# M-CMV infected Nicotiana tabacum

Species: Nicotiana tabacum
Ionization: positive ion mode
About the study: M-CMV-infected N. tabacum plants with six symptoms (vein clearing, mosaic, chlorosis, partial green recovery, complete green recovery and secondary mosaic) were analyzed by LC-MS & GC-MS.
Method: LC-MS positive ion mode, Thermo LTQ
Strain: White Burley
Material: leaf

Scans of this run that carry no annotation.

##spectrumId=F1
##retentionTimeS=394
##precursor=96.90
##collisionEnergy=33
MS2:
54.93 ; intensité 1
68.96 ; intensité 1
96.92 ; intensité 100

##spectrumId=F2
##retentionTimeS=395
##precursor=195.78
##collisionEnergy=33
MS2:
163.18 ; intensité 8
163.94 ; intensité 100
181.61 ; intensité 5

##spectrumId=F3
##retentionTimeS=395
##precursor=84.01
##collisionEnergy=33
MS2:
83.91 ; intensité 100

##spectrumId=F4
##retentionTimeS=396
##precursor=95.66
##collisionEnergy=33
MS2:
66.97 ; intensité 1
95.89 ; intensité 100

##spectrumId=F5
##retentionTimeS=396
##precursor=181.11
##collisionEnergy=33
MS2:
132.13 ; intensité 5
133.03 ; intensité 58
133.94 ; intensité 100
134.99 ; intensité 23
148.99 ; intensité 14
162.06 ; intensité 7
163.05 ; intensité 27

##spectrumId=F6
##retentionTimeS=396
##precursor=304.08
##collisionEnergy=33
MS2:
199.05 ; intensité 20
286.29 ; intensité 27
286.97 ; intensité 100

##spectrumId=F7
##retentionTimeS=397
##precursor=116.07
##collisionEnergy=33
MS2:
83.86 ; intensité 100
96.90 ; intensité 12
115.84 ; intensité 83

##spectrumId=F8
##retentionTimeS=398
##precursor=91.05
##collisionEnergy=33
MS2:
89.97 ; intensité 100
90.86 ; intensité 27

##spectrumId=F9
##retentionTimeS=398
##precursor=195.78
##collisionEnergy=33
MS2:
163.83 ; intensité 100
181.74 ; intensité 5

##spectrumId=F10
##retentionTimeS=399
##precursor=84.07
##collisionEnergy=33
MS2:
83.90 ; intensité 100

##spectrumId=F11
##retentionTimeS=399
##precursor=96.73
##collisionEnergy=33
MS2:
69.01 ; intensité 1
96.91 ; intensité 100

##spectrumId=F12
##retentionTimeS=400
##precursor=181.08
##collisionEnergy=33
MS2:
132.32 ; intensité 6
133.05 ; intensité 65
134.00 ; intensité 100
135.08 ; intensité 21
148.87 ; intensité 16
162.11 ; intensité 6
163.11 ; intensité 30

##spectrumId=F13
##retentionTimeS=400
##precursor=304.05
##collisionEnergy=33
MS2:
199.03 ; intensité 26
286.37 ; intensité 35
286.99 ; intensité 100

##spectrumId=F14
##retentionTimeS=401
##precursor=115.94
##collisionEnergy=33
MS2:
83.87 ; intensité 100
96.88 ; intensité 15
115.83 ; intensité 77

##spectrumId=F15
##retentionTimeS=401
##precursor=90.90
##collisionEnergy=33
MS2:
61.84 ; intensité 5
90.89 ; intensité 100

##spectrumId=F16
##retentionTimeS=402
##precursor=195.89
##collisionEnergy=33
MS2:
163.83 ; intensité 100
181.67 ; intensité 5

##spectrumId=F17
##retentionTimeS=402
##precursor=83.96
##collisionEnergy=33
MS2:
83.90 ; intensité 100

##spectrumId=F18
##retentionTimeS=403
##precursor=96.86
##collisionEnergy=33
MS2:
54.91 ; intensité 1
68.75 ; intensité 1
78.96 ; intensité 1
96.84 ; intensité 100

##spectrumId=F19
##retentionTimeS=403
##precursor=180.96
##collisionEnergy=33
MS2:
132.06 ; intensité 4
133.04 ; intensité 63
134.04 ; intensité 100
135.02 ; intensité 19
148.84 ; intensité 12
162.02 ; intensité 7
163.03 ; intensité 33

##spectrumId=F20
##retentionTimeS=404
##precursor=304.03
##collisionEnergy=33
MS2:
199.11 ; intensité 19
286.31 ; intensité 20
286.96 ; intensité 100

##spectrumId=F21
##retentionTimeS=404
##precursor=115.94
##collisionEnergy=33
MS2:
83.88 ; intensité 100
86.92 ; intensité 4
96.82 ; intensité 16
115.98 ; intensité 82

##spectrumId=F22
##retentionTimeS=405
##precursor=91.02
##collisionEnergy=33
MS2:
61.93 ; intensité 3
90.96 ; intensité 100

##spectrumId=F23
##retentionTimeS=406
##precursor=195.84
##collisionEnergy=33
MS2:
163.09 ; intensité 10
163.94 ; intensité 100
181.63 ; intensité 5

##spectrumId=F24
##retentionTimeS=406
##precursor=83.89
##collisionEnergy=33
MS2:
83.84 ; intensité 100

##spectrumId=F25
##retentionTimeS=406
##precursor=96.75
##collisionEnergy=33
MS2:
68.95 ; intensité 1
78.95 ; intensité 1
96.97 ; intensité 100

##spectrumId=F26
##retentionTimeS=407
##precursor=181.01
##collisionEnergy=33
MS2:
132.96 ; intensité 63
134.07 ; intensité 100
135.04 ; intensité 22
148.98 ; intensité 14
162.15 ; intensité 8
163.05 ; intensité 30

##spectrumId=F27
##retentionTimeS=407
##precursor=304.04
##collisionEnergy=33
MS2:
199.11 ; intensité 21
286.25 ; intensité 18
286.87 ; intensité 100

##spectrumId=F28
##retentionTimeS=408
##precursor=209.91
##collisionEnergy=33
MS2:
163.94 ; intensité 6
177.78 ; intensité 100
192.93 ; intensité 14
195.89 ; intensité 5

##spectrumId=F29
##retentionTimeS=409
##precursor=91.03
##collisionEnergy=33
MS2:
71.90 ; intensité 1
72.98 ; intensité 2
73.91 ; intensité 1
90.91 ; intensité 100

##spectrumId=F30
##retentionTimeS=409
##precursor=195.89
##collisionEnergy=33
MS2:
162.92 ; intensité 12
163.86 ; intensité 100
178.06 ; intensité 4

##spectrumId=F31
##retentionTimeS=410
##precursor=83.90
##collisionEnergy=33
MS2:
83.87 ; intensité 100

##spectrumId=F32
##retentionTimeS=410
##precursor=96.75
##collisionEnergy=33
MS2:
68.93 ; intensité 1
77.88 ; intensité 1
78.86 ; intensité 2
96.83 ; intensité 100

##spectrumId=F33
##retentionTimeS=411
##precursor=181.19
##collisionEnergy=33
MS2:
133.02 ; intensité 58
134.05 ; intensité 100
135.03 ; intensité 27
148.80 ; intensité 12
162.02 ; intensité 5
162.99 ; intensité 25

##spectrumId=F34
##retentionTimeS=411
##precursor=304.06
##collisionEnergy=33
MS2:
199.11 ; intensité 20
286.29 ; intensité 12
286.95 ; intensité 100

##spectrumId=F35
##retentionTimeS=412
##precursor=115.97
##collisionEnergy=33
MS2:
82.95 ; intensité 4
83.88 ; intensité 100
86.91 ; intensité 5
96.92 ; intensité 21
115.93 ; intensité 92

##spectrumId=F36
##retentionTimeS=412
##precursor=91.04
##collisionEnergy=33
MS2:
72.78 ; intensité 4
90.92 ; intensité 100

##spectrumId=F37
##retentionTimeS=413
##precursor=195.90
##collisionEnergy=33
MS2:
163.08 ; intensité 22
163.98 ; intensité 100
177.06 ; intensité 6
177.97 ; intensité 9
178.93 ; intensité 4

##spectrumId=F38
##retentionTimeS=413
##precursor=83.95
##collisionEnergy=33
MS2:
83.78 ; intensité 100

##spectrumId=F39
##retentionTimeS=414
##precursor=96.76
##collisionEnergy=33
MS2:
78.80 ; intensité 3
96.89 ; intensité 100

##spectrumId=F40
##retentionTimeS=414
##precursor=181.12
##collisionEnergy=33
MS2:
133.01 ; intensité 64
133.94 ; intensité 100
134.95 ; intensité 22
149.03 ; intensité 7
162.10 ; intensité 8
163.02 ; intensité 30
164.03 ; intensité 4

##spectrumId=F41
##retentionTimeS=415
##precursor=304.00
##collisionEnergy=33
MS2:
199.03 ; intensité 20
286.18 ; intensité 15
286.91 ; intensité 100

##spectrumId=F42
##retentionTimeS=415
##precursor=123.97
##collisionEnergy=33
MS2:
67.83 ; intensité 11
106.01 ; intensité 6
106.91 ; intensité 100
123.90 ; intensité 72

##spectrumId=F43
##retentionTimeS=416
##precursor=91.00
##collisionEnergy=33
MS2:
61.92 ; intensité 3
73.89 ; intensité 2
90.92 ; intensité 100

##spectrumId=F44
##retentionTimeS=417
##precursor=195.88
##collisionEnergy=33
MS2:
134.09 ; intensité 4
163.03 ; intensité 58
163.91 ; intensité 100
176.99 ; intensité 15
177.90 ; intensité 26
178.99 ; intensité 14
181.73 ; intensité 7

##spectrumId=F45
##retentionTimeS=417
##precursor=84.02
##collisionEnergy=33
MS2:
82.97 ; intensité 1
83.85 ; intensité 100

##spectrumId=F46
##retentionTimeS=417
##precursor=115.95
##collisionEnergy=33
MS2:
83.77 ; intensité 100
96.90 ; intensité 11
115.93 ; intensité 75

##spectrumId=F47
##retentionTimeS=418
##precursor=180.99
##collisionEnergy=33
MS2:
133.04 ; intensité 60
134.00 ; intensité 100
134.98 ; intensité 21
161.86 ; intensité 7
162.94 ; intensité 34

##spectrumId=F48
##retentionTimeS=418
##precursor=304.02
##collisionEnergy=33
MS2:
199.08 ; intensité 23
286.11 ; intensité 16
286.94 ; intensité 100

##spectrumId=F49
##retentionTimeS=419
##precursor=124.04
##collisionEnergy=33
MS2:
67.85 ; intensité 10
106.85 ; intensité 100
123.91 ; intensité 76

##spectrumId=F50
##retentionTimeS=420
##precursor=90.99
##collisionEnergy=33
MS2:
89.86 ; intensité 100
90.82 ; intensité 22

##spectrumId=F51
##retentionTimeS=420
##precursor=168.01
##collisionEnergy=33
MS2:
83.89 ; intensité 28
84.85 ; intensité 7
121.01 ; intensité 29
121.93 ; intensité 18
123.04 ; intensité 9
124.87 ; intensité 5
132.00 ; intensité 7
134.88 ; intensité 10
139.01 ; intensité 16
140.09 ; intensité 33
149.10 ; intensité 52
149.96 ; intensité 100
151.09 ; intensité 73
167.89 ; intensité 5

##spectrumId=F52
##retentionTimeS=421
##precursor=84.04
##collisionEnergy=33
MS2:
83.79 ; intensité 100

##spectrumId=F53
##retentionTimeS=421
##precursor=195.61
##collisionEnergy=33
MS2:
88.75 ; intensité 4
132.96 ; intensité 9
134.20 ; intensité 10
135.05 ; intensité 6
148.99 ; intensité 8
150.06 ; intensité 9
150.96 ; intensité 4
162.94 ; intensité 100
163.84 ; intensité 53
167.00 ; intensité 8
177.09 ; intensité 33
178.06 ; intensité 41
179.13 ; intensité 20

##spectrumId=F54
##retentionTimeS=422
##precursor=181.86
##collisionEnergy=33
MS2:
132.95 ; intensité 50
134.00 ; intensité 100
135.04 ; intensité 41
136.06 ; intensité 5
163.00 ; intensité 6
163.94 ; intensité 15

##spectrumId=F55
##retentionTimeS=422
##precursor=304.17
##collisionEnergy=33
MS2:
199.12 ; intensité 16
286.84 ; intensité 100

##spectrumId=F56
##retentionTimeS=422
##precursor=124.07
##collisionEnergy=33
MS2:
67.93 ; intensité 8
106.09 ; intensité 6
107.06 ; intensité 100
123.84 ; intensité 73

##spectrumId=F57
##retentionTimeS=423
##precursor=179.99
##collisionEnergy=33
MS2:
131.90 ; intensité 12
132.96 ; intensité 56
134.02 ; intensité 48
134.95 ; intensité 18
147.00 ; intensité 4
150.93 ; intensité 10
151.99 ; intensité 5
160.93 ; intensité 13
161.94 ; intensité 19
162.90 ; intensité 100

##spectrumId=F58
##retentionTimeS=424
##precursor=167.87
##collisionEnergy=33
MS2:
83.85 ; intensité 40
84.86 ; intensité 9
106.90 ; intensité 6
120.94 ; intensité 58
122.09 ; intensité 30
123.00 ; intensité 13
130.92 ; intensité 5
131.84 ; intensité 6
134.98 ; intensité 9
135.85 ; intensité 4
138.86 ; intensité 27
140.06 ; intensité 46
148.36 ; intensité 7
149.00 ; intensité 56
150.01 ; intensité 100
150.99 ; intensité 83
168.15 ; intensité 4

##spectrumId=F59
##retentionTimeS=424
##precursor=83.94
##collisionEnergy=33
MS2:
83.86 ; intensité 100

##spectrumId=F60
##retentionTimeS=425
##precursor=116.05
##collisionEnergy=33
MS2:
83.85 ; intensité 100
96.90 ; intensité 8
115.85 ; intensité 64
